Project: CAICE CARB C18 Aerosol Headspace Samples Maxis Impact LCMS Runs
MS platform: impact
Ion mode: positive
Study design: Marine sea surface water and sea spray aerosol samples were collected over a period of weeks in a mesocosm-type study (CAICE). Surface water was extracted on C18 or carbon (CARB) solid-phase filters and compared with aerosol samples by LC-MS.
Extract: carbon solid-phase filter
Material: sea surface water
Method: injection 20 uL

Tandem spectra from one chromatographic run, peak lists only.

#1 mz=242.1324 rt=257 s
#m/z	I %
240.178	11
224.075	9
223.203	10
213.105	15
210.096	7
199.126	8
198.108	10
190.129	10
187.150	13
185.111	13
173.062	45
171.111	9
170.082	12
163.080	11
159.121	28
149.061	7
145.104	12
145.065	27
143.077	13
135.086	10
133.108	9
121.099	17
119.083	12
118.087	14
117.073	15
116.985	8
107.084	10
106.035	20
105.081	9
105.032	100
98.975	20
97.889	14
89.036	12
61.978	10
61.079	13
56.986	7

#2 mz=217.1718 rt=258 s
#m/z	I %
217.171	100
215.149	6
204.134	7
201.078	5
199.089	6
175.120	5
172.080	6
159.091	6
155.086	5
150.973	6
148.094	5
147.079	6
146.086	10
145.077	27
142.158	5
133.068	8
132.068	38
131.997	7
131.062	5
123.120	4
120.055	6
104.060	7
98.980	7
96.124	5
92.045	5
91.882	7
91.055	7

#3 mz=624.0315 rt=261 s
#m/z	I %
622.029	100
540.006	10
477.989	4

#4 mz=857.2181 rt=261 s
#m/z	I %
623.029	5
622.029	28
220.179	18
219.175	100

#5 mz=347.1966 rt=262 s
#m/z	I %
347.197	24
319.161	10
315.216	11
315.168	23
314.143	9
301.155	31
299.257	9
287.187	16
277.180	8
273.162	29
271.135	9
267.135	8
242.131	21
241.134	100
225.115	10
223.117	14
219.164	9
214.147	18
213.140	61
213.101	9
209.119	10
201.171	9
191.134	11
186.123	10
185.108	13
184.098	9
183.094	9
176.081	9
169.070	15
160.118	8
157.081	10
133.073	11
131.066	10
119.066	8
104.876	9
104.048	8

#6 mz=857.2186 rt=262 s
#m/z	I %
623.029	4
622.026	30
321.072	3
220.179	27
219.176	100

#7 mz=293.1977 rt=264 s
#m/z	I %
291.201	9
291.165	9
277.108	20
259.091	11
241.081	9
236.127	9
234.785	9
231.102	41
216.110	15
213.088	10
203.111	16
196.090	10
193.124	10
189.124	11
186.107	10
185.098	35
174.086	10
174.064	19
173.060	45
170.067	9
161.100	10
157.067	17
155.081	9
145.063	10
144.087	8
143.056	10
133.032	8
128.951	9
111.983	9
111.055	11
109.064	11
106.040	17
105.033	100
95.084	11
86.055	10
65.928	14

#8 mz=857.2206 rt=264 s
#m/z	I %
765.204	3
690.863	3
661.648	5
637.837	4
623.027	6
622.028	17
619.153	3
609.130	3
580.082	3
558.012	3
531.788	3
528.788	4
494.819	3
473.841	3
471.075	3
422.909	4
406.057	3
389.099	3
368.814	3
356.143	4
353.099	3
347.038	4
322.081	3
321.111	4
321.068	9
259.094	6
237.165	4
221.037	4
220.216	4
220.177	14
219.175	100
218.840	4
203.133	4
195.003	5
146.920	4
101.865	3

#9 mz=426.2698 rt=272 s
#m/z	I %
403.061	8
392.240	8
391.296	9
391.224	16
383.281	8
370.282	11
369.819	7
363.201	8
347.205	7
332.183	9
326.963	8
262.985	16
260.158	7
259.157	12
258.100	10
251.091	8
237.161	7
234.185	12
233.194	8
225.124	8
216.136	20
215.131	100
207.146	8
198.148	8
197.116	7
189.113	7
177.122	11
173.133	7
171.101	16
161.021	11
146.080	11
143.087	9
133.075	10
125.096	11
107.084	9
99.041	9

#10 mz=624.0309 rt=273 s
#m/z	I %
622.029	100
558.016	4
540.005	10
477.991	5

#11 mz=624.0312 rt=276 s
#m/z	I %
622.028	100
558.016	4
540.004	12
477.988	5

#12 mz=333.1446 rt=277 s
#m/z	I %
331.233	10
287.130	10
284.112	9
283.111	29
260.136	10
255.113	69
255.033	9
241.100	10
238.107	15
237.104	55
228.118	15
227.118	100
214.079	9
213.102	16
212.098	17
199.121	13
199.085	28
198.079	28
196.098	17
185.071	26
184.966	9
184.070	12
182.103	11
175.016	9
170.079	9
160.066	11
156.076	9
149.995	10
135.063	10
134.052	12
132.917	9
109.063	9
105.036	9
98.879	9
95.047	9
91.013	9
